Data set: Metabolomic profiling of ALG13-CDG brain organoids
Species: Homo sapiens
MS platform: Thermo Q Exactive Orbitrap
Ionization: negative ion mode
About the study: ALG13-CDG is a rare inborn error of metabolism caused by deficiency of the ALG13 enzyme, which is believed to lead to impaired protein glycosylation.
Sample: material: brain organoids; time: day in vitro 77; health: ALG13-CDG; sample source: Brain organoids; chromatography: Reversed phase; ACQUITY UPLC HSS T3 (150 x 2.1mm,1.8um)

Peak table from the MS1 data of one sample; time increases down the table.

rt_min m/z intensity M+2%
26.77 256.192 3.3e6 -
26.77 317.200 1.5e6 -
26.77 169.048 1.1e6 -
26.78 212.166 8.8e6 -
26.78 128.108 3.1e6 -
26.78 508.376 7.2e5 -
26.82 342.300 4.8e6 -
26.82 358.223 2.7e6 -
26.82 313.294 2.4e6 -
26.82 356.207 2.0e6 -
26.82 213.169 1.2e6 -
26.83 493.365 6.1e5 -
26.83 301.204 5.9e5 -
26.84 313.213 4.0e6 -
26.84 257.187 7.5e5 -
26.85 130.944 1.8e7 -
26.85 200.166 1.1e6 -
26.85 374.218 9.6e5 -
26.85 373.234 9.4e5 -
26.85 423.323 6.7e5 -
26.86 116.929 8.7e6 -
26.86 267.235 6.7e5 -
26.87 115.077 1.5e6 -
26.87 311.234 1.0e6 -
26.88 130.944 1.7e7 -
26.88 314.197 1.3e6 -
26.89 325.249 5.4e6 -
26.89 301.205 1.3e6 40
26.89 429.325 8.5e5 33
26.90 395.291 4.5e6 -
26.90 495.344 6.0e5 -
26.91 453.370 9.5e6 4
26.91 393.348 6.6e6 -
26.91 439.354 8.9e5 -
26.92 357.275 1.2e6 -
26.93 413.302 3.5e6 -
26.94 290.197 3.7e6 -
26.94 397.307 2.2e6 -
26.95 337.285 2.3e6 -
26.95 275.186 1.6e6 17
26.95 125.097 1.4e6 -
26.96 265.181 1.0e6 -
26.97 398.310 5.8e5 -
26.98 716.532 9.2e5 -
26.98 260.186 7.2e5 -
26.99 295.239 1.3e6 -
26.99 594.413 8.3e5 -
26.99 650.475 7.2e5 -
27.00 87.044 5.4e6 -
27.00 449.263 3.8e6 -
27.00 467.186 2.8e6 -
27.00 757.508 1.2e6 -
27.00 636.460 8.6e5 -
27.01 735.527 9.2e6 11
27.01 128.108 2.8e6 -
27.01 463.248 6.1e5 -
27.02 368.258 1.6e6 -
27.03 369.239 2.8e6 -
27.03 677.486 1.3e6 -
27.04 717.516 9.4e5 -
27.05 309.218 3.9e6 -
27.05 293.187 2.0e6 -
27.05 414.305 8.8e5 -
27.05 315.228 1.9e6 -
27.05 332.270 7.4e5 -
27.06 285.218 7.6e5 -
27.06 663.470 5.9e5 -
27.07 355.223 1.0e6 -
27.08 157.123 1.2e7 -
27.08 295.202 4.8e6 -
27.08 128.108 1.9e6 -
27.08 220.134 9.0e5 -
27.08 264.216 7.0e5 -
27.10 367.247 1.1e6 -
27.10 169.087 8.8e5 -
27.11 263.213 3.5e6 -
27.13 480.345 2.1e6 -
27.13 305.208 1.8e6 -
27.13 168.103 5.7e5 -
27.14 278.176 8.1e6 -
27.14 399.286 1.1e6 -
27.14 394.260 7.5e5 -
27.15 245.187 6.6e6 -
27.15 237.137 2.5e6 -
27.15 252.197 1.2e6 -
27.16 366.301 1.0e6 -
27.16 212.202 6.9e5 -
27.18 349.249 1.3e7 -
27.18 354.228 4.8e6 -
27.18 385.226 6.0e5 -
27.19 334.238 7.2e6 -
27.19 653.620 1.5e6 -
27.19 485.433 8.0e5 -
27.20 447.134 3.5e6 -
27.20 408.309 2.6e6 -
27.20 386.254 1.9e6 -
27.20 386.327 9.4e5 -
27.20 422.294 6.6e5 -
27.21 435.286 2.8e6 -
27.21 293.223 9.6e5 -
27.22 355.231 9.8e5 -
27.22 316.168 5.8e5 -
27.23 251.153 2.9e6 -
27.23 169.124 1.2e6 -
27.23 326.316 6.2e5 -
27.24 316.212 1.3e6 -
27.24 325.159 9.1e5 -
27.25 329.244 3.6e6 -
27.25 323.186 1.3e6 -
27.26 227.213 9.7e5 -
27.28 426.322 7.0e5 -
27.28 364.260 6.9e5 -
27.28 375.278 4.5e6 31
27.28 666.615 1.6e6 -
27.28 238.181 1.5e6 -
27.28 385.307 1.1e6 -
27.28 213.197 6.6e5 -
27.31 410.255 6.8e5 -
27.31 267.208 5.6e5 -
27.32 190.124 8.9e5 -
27.33 328.212 5.2e6 -
27.33 234.150 8.8e5 -
27.34 609.522 1.7e6 -
27.34 370.223 9.2e5 -
27.35 224.166 5.7e6 -
27.37 318.184 3.0e6 30
27.37 339.301 2.4e6 -
27.37 252.160 2.0e6 -
27.37 283.110 8.7e5 -
27.38 270.207 5.0e6 -
27.38 330.228 3.6e6 -
27.39 499.376 8.3e5 -
27.40 312.179 3.3e6 -
27.40 570.486 1.9e6 -
27.40 226.181 7.7e5 -
27.40 396.323 7.1e5 -
27.40 501.391 5.6e5 -
27.41 299.234 3.3e6 -
27.41 513.392 3.3e6 -
27.41 126.129 2.8e6 -
27.41 329.208 7.8e5 -
27.41 389.302 6.1e5 -
27.41 461.360 5.8e5 -
27.42 509.360 2.5e6 -
27.45 362.280 1.5e6 -
27.47 130.944 1.8e7 -
27.47 222.150 1.3e6 -
27.47 360.238 7.6e5 -
27.48 290.176 1.7e6 -
27.48 328.249 1.6e6 -
27.52 206.155 1.2e7 -
27.52 254.213 1.7e6 -
27.52 250.181 1.1e6 -
27.54 314.233 2.1e6 -
27.55 193.123 3.7e6 -
27.56 207.158 1.6e6 -
27.56 287.223 1.1e6 -
27.57 300.218 1.3e6 -
27.57 313.249 1.2e6 -
27.57 348.217 1.1e6 -
27.58 337.285 3.8e6 -
27.59 381.275 8.7e6 -
27.60 297.218 3.0e6 -
27.60 292.192 2.6e6 -
27.61 343.259 3.6e6 -
27.61 508.376 1.1e6 -
27.61 323.270 5.9e5 -
27.62 341.244 1.6e7 -
27.62 281.223 9.1e6 -
27.62 327.228 1.1e6 -
27.63 130.944 1.7e7 -
27.63 317.200 1.7e6 27
27.63 315.228 9.8e5 -
27.64 277.181 2.1e6 -
27.64 294.207 1.6e6 -
27.64 321.254 1.4e6 -
27.64 293.187 6.8e5 -
27.69 394.260 2.7e6 -
27.69 316.249 1.8e6 -
27.69 437.339 1.5e6 -
27.70 421.271 6.4e5 -
27.71 283.191 6.5e5 -
27.73 408.309 1.2e6 -
27.74 212.166 2.7e6 -
27.74 364.210 2.1e6 -
27.74 277.144 1.7e6 -
27.74 279.208 1.2e6 -
27.74 564.439 8.9e5 -
27.74 579.512 5.7e5 -
27.75 565.423 1.9e6 -
27.75 249.153 5.7e5 -
27.75 614.483 5.6e5 -
27.76 312.218 1.8e7 2
27.76 192.139 7.6e6 -
27.76 338.233 5.2e6 -
27.76 73.030 2.5e6 -
27.77 256.228 1.3e6 -
27.77 250.145 8.3e5 -
27.77 268.155 6.7e5 -
27.78 358.259 2.9e6 -
27.78 172.134 2.0e6 -
27.79 409.343 1.0e7 4
27.79 279.244 2.2e6 -
27.80 272.223 2.6e6 -
27.80 337.249 2.2e6 -
27.80 497.168 1.5e6 -
27.81 332.186 1.5e6 -
27.82 373.270 7.7e5 -
27.85 295.239 9.8e5 -
27.85 307.202 6.4e5 -
27.87 248.080 1.2e6 -
27.87 294.218 5.8e5 -
27.89 371.255 1.2e6 -
27.89 288.218 6.4e5 -
27.92 396.275 1.6e6 -
27.92 427.318 8.8e5 -
27.92 366.265 5.7e5 -
27.93 395.291 3.0e6 -
27.93 335.270 9.1e5 -
27.94 445.200 7.1e5 -
27.95 294.243 8.3e5 -
27.95 484.412 7.0e5 -
27.98 437.302 1.1e6 -
27.99 308.223 2.6e6 -
27.99 360.238 7.3e5 -
28.00 383.327 8.0e5 -
28.01 428.313 9.9e5 -
28.01 397.271 8.5e5 -
28.02 103.040 6.2e6 -
28.02 283.239 2.8e6 -
28.03 343.259 4.9e6 -
28.03 323.233 3.7e6 -
28.03 383.255 2.4e6 -
28.05 357.239 1.4e6 -
28.05 259.181 1.3e6 -
28.06 413.302 3.0e6 -
28.06 359.254 2.4e6 -
28.06 353.280 2.0e6 -
28.06 320.223 1.4e6 -
28.07 169.018 1.2e6 -
28.08 263.213 6.5e6 -
28.08 355.259 2.6e6 -
28.09 338.233 8.0e6 -
28.09 249.150 2.0e6 -
28.09 262.181 1.0e6 -
28.09 207.150 7.4e5 -
28.10 479.313 1.1e6 -
28.11 311.270 1.1e6 -
28.11 327.228 7.0e5 -
28.12 171.139 5.7e6 -
28.13 281.223 1.3e7 -
28.13 142.124 1.3e7 -
28.13 341.244 1.3e7 2
28.13 317.200 1.3e6 -
28.14 441.297 6.5e5 -
28.14 383.291 6.0e5 -
28.15 252.197 5.9e6 -
28.16 330.228 3.6e6 -
28.16 583.434 7.2e5 -
28.17 183.139 1.8e6 -
28.17 386.254 8.7e5 -
28.17 398.255 7.3e5 -
28.18 248.165 1.6e7 -
28.18 328.212 8.7e6 -
28.18 565.423 2.3e6 -
28.18 370.223 1.8e6 -
28.18 370.259 1.3e6 -
28.18 126.093 8.8e5 -
28.18 140.108 8.7e5 -
28.18 372.239 8.5e5 -
28.19 139.077 9.3e6 -
28.19 318.183 8.1e6 33
28.19 509.360 5.6e6 6
28.19 299.234 5.3e6 -
28.19 384.239 8.8e5 -
28.19 111.082 8.1e5 -
28.19 283.204 6.3e5 -
28.20 130.944 1.6e7 -
28.22 409.307 1.0e7 3
28.22 692.522 8.9e5 -
28.24 309.254 8.3e5 -
28.25 325.249 1.2e7 -
28.25 265.228 3.9e6 -
28.25 324.217 3.8e6 -
28.25 368.244 1.3e6 -
28.26 344.243 1.7e7 -
28.26 427.282 2.6e6 -
28.26 252.160 2.0e6 -
28.26 320.199 1.6e6 33
28.26 511.376 8.7e5 -
28.26 439.318 6.9e5 -
28.26 347.233 6.8e5 -
28.27 328.223 1.4e6 -
28.27 409.271 1.1e6 -
28.30 293.179 1.3e6 -
28.32 337.285 4.5e6 -
28.32 310.238 3.2e6 -
28.32 220.134 1.7e6 -
28.34 264.197 6.2e6 -
28.35 294.207 1.2e6 -
28.36 358.259 4.6e6 -
28.36 309.207 1.8e6 -
28.37 285.207 2.2e6 -
28.37 419.105 7.9e5 -
28.37 361.270 6.8e5 -
28.38 463.318 1.5e6 -
28.40 371.327 4.0e6 -
28.42 332.223 1.2e6 -
28.43 392.364 7.5e5 -
28.43 452.386 7.0e5 -
28.44 270.207 1.6e6 -
28.44 407.291 1.3e6 -
28.45 314.233 4.2e6 -
28.45 254.212 8.1e5 -
28.47 425.302 4.2e6 -
28.47 128.108 2.2e6 -
28.47 222.150 1.3e6 -
28.48 351.264 1.5e7 2
28.48 328.249 8.2e6 -
28.48 268.228 1.6e6 -
28.48 412.290 6.7e5 -
28.48 387.242 5.9e5 -
28.50 269.212 1.3e6 -
28.51 429.325 8.9e5 35
28.52 453.370 9.6e6 4
28.52 393.348 5.3e6 -
28.52 257.212 5.9e5 -
28.53 267.216 2.4e6 -
28.55 312.218 2.5e6 -
28.55 354.264 2.0e6 -
28.56 266.212 1.5e7 -
28.56 302.189 2.4e6 -
28.56 393.275 2.1e6 -
28.56 533.433 8.1e5 -
28.56 453.297 8.1e5 -
28.56 304.186 7.3e5 -
28.57 349.285 6.3e5 -
28.58 185.155 2.3e6 -
28.59 423.286 1.6e6 -
28.60 363.264 1.3e6 -
28.60 451.318 9.9e5 -
28.60 362.196 8.7e5 -
28.62 233.155 3.1e6 -
28.63 382.259 8.7e5 -
28.64 346.202 3.3e6 -
28.64 370.259 1.8e6 -
28.65 369.275 4.5e6 -
28.65 411.286 2.5e6 -
28.65 309.254 1.1e6 -
28.66 477.334 1.6e6 -
28.66 266.147 5.9e5 -
28.67 342.228 1.1e7 -
28.67 464.302 1.5e6 -
28.67 350.233 1.2e6 -
28.68 401.302 1.3e6 -
28.68 302.233 9.2e5 -
28.68 375.265 7.5e5 -
28.69 493.365 8.5e5 -
28.70 130.944 1.6e7 -
28.70 322.238 8.6e5 -
28.71 423.323 1.1e6 -
28.71 295.239 1.1e6 -
28.71 323.233 7.3e5 -
28.73 234.186 3.2e6 -
28.75 398.291 1.3e6 -
28.75 384.275 1.2e6 -
28.75 457.328 6.4e5 -
28.79 415.318 1.7e6 -
28.80 279.196 6.2e5 -
28.82 352.249 1.9e6 -
28.82 444.308 1.5e6 -
28.82 262.181 1.1e6 -
28.82 379.260 6.9e5 -
28.83 399.286 4.2e6 -
28.83 396.275 1.3e6 -
28.83 384.286 7.5e5 -
28.83 269.212 7.0e5 -
28.84 346.259 1.7e6 -
28.84 480.345 1.1e6 -
28.85 130.944 1.5e7 -
28.87 208.134 2.0e6 -
28.87 419.291 1.3e6 -
28.87 296.223 1.2e6 -
28.89 357.275 3.2e6 -
28.89 254.249 5.7e5 -
28.91 311.222 1.7e6 -
28.93 339.265 1.3e6 -
28.93 401.338 1.7e6 -
28.93 197.155 1.4e6 -
28.95 340.212 1.5e6 -
28.95 400.307 6.7e5 -
28.97 206.155 8.3e5 -
28.99 340.249 8.5e5 -
29.00 130.944 1.4e7 -
29.01 343.296 6.6e5 -
29.03 466.366 6.8e5 -
29.04 437.339 3.1e6 -
29.07 359.254 1.5e6 -
29.07 339.301 8.5e5 -
29.07 263.165 7.0e5 -
